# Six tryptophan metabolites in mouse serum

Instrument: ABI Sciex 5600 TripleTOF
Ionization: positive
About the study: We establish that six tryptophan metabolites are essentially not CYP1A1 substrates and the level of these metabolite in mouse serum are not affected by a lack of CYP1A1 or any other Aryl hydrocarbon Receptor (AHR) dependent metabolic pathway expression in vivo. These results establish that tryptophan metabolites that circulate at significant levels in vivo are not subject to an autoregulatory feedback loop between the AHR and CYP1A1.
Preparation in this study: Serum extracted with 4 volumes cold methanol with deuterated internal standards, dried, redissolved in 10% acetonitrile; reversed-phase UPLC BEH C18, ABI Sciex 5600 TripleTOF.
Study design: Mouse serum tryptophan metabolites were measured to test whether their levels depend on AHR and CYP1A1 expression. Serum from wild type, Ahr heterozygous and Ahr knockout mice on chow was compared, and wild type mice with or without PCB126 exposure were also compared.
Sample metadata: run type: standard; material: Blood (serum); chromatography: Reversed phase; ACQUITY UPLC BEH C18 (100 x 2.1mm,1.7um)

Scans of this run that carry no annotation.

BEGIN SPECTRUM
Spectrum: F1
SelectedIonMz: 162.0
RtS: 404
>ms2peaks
63.0; I=5 | 65.0; I=5
70.1; I=26 | 73.0; I=100
82.0; I=8 | 89.0; I=37
90.0; I=4 | 91.1; I=47
99.0; I=7 | 116.1; I=75
116.1; I=47 | 117.1; I=37
118.1; I=81 | 144.0; I=59
162.1; I=24 | 162.1; I=48
162.1; I=6
END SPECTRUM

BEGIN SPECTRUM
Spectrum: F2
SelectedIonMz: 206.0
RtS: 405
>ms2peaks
73.0; I=100 | 162.0; I=74
END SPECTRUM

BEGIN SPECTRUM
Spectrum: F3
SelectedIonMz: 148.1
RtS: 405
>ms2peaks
65.9; I=100 | 148.1; I=50
END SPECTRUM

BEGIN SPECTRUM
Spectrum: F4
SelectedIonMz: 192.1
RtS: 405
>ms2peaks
55.9; I=12 | 56.9; I=36
72.9; I=38 | 100.9; I=97
109.9; I=50 | 133.9; I=37
145.9; I=10 | 150.9; I=39
192.1; I=100
END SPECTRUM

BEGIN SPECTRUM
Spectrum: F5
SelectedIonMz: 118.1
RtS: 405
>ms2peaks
55.9; I=23 | 56.9; I=5
58.1; I=66 | 59.1; I=15
59.9; I=4 | 71.9; I=35
72.9; I=100 | 76.9; I=10
89.9; I=35 | 91.1; I=6
118.1; I=12 | 118.1; I=71
END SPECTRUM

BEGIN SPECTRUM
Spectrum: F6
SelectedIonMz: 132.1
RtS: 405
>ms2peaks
55.9; I=16 | 56.9; I=5
62.9; I=19 | 71.9; I=15
72.9; I=9 | 72.9; I=25
73.9; I=13 | 89.9; I=8
90.9; I=100 | 90.9; I=10
104.0; I=8 | 114.0; I=10
131.9; I=19
END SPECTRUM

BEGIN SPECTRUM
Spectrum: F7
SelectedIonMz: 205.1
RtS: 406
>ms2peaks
85.0; I=16 | 130.9; I=20
205.1; I=50 | 205.1; I=100
END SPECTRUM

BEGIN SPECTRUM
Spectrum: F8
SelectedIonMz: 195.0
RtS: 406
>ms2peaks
89.1; I=15 | 121.1; I=53
163.1; I=41 | 195.1; I=100
195.1; I=44
END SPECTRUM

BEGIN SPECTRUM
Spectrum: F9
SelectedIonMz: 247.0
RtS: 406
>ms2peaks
85.0; I=26 | 246.9; I=56
247.0; I=100 | 247.1; I=67
247.1; I=83
END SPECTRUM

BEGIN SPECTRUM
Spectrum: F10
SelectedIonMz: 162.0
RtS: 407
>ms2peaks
70.1; I=15 | 73.0; I=100
88.1; I=16 | 89.0; I=13
99.0; I=5 | 116.0; I=31
116.1; I=38 | 116.1; I=7
117.1; I=17 | 118.1; I=21
144.0; I=39 | 162.1; I=14
162.1; I=8 | 162.1; I=4
END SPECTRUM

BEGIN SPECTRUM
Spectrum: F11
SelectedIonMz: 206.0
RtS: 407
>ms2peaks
73.0; I=100
END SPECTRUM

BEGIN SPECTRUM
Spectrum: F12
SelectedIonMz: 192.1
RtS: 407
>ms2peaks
55.9; I=69 | 56.9; I=35
72.9; I=40 | 117.9; I=50
132.9; I=100 | 133.1; I=13
133.9; I=20 | 150.9; I=28
150.9; I=28 | 173.9; I=46
191.9; I=48
END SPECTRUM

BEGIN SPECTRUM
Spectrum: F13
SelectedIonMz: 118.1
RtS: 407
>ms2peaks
55.9; I=41 | 58.1; I=70
59.1; I=16 | 59.9; I=9
71.9; I=45 | 72.9; I=100
76.9; I=12 | 89.9; I=36
117.9; I=13 | 118.1; I=67
END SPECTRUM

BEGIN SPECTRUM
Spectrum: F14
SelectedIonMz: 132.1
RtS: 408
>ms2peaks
55.9; I=18 | 62.9; I=6
71.9; I=14 | 72.9; I=30
73.9; I=20 | 89.9; I=16
90.9; I=100 | 90.9; I=12
91.0; I=5 | 114.0; I=5
131.9; I=17
END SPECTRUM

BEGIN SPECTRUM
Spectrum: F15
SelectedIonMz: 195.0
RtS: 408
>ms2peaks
85.0; I=22 | 195.1; I=100
195.1; I=17 | 195.1; I=50
END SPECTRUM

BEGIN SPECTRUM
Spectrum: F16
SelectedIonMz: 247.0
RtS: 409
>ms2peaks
246.9; I=49 | 246.9; I=21
247.1; I=100 | 247.1; I=75
247.1; I=21 | 247.2; I=14
END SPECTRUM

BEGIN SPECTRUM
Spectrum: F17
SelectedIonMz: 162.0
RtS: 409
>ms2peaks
55.9; I=5 | 70.1; I=10
70.1; I=6 | 73.0; I=100
91.1; I=5 | 116.1; I=10
116.1; I=17 | 116.1; I=7
118.1; I=6 | 128.9; I=8
162.1; I=40
END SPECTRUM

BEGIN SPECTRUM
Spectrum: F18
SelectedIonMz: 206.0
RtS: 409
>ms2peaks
73.0; I=100
END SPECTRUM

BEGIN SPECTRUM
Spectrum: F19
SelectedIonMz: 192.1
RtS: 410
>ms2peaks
55.9; I=11 | 55.9; I=16
56.9; I=27 | 72.9; I=9
100.9; I=100 | 105.1; I=22
132.9; I=25 | 145.9; I=34
145.9; I=52 | 148.9; I=9
150.9; I=61 | 178.9; I=67
179.1; I=19 | 192.1; I=10
END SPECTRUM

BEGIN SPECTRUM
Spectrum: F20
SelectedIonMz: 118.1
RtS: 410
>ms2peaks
55.9; I=20 | 58.1; I=88
59.1; I=17 | 71.9; I=31
72.9; I=100 | 76.9; I=8
89.9; I=28 | 118.1; I=8
118.1; I=60
END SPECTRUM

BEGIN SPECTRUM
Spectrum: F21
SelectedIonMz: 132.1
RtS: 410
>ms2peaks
55.9; I=8 | 56.9; I=4
62.9; I=14 | 71.9; I=11
72.9; I=4 | 72.9; I=22
73.9; I=13 | 89.9; I=12
90.9; I=100 | 90.9; I=11
114.0; I=6 | 131.9; I=16
END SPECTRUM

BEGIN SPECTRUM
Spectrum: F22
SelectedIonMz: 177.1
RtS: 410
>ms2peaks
55.9; I=64 | 56.9; I=10
71.9; I=21 | 72.9; I=59
85.0; I=6 | 89.9; I=16
89.9; I=12 | 90.9; I=6
94.9; I=25 | 97.0; I=100
117.9; I=50 | 128.9; I=29
131.9; I=15 | 135.0; I=15
135.9; I=11 | 135.9; I=17
149.0; I=8 | 159.0; I=46
177.1; I=9 | 177.1; I=22
END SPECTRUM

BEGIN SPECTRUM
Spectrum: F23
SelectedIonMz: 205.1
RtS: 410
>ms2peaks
55.9; I=54 | 79.1; I=13
85.0; I=100 | 130.9; I=17
172.0; I=76
END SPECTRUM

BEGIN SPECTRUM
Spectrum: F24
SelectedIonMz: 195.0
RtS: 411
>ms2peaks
97.0; I=40 | 163.1; I=72
195.1; I=14 | 195.1; I=64
195.1; I=100
END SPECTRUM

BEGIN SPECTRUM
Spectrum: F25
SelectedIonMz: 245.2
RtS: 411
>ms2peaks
203.9; I=4 | 245.1; I=100
245.1; I=36 | 245.1; I=7
245.1; I=4
END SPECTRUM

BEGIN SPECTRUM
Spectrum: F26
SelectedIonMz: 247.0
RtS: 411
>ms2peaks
205.9; I=45 | 246.9; I=25
247.1; I=100 | 247.2; I=32
END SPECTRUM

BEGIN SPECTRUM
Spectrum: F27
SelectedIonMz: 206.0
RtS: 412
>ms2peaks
206.1; I=100
END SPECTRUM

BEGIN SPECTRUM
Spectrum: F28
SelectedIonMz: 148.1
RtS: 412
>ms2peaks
148.1; I=100
END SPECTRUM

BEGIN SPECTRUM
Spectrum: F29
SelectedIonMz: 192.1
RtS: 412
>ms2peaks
55.9; I=47 | 56.9; I=36
72.9; I=100 | 133.9; I=38
151.1; I=9 | 160.9; I=19
END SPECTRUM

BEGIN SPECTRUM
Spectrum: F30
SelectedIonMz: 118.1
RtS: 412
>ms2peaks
55.9; I=25 | 58.1; I=60
59.1; I=16 | 71.9; I=27
72.9; I=100 | 76.9; I=8
76.9; I=5 | 89.9; I=22
91.1; I=6 | 118.1; I=73
END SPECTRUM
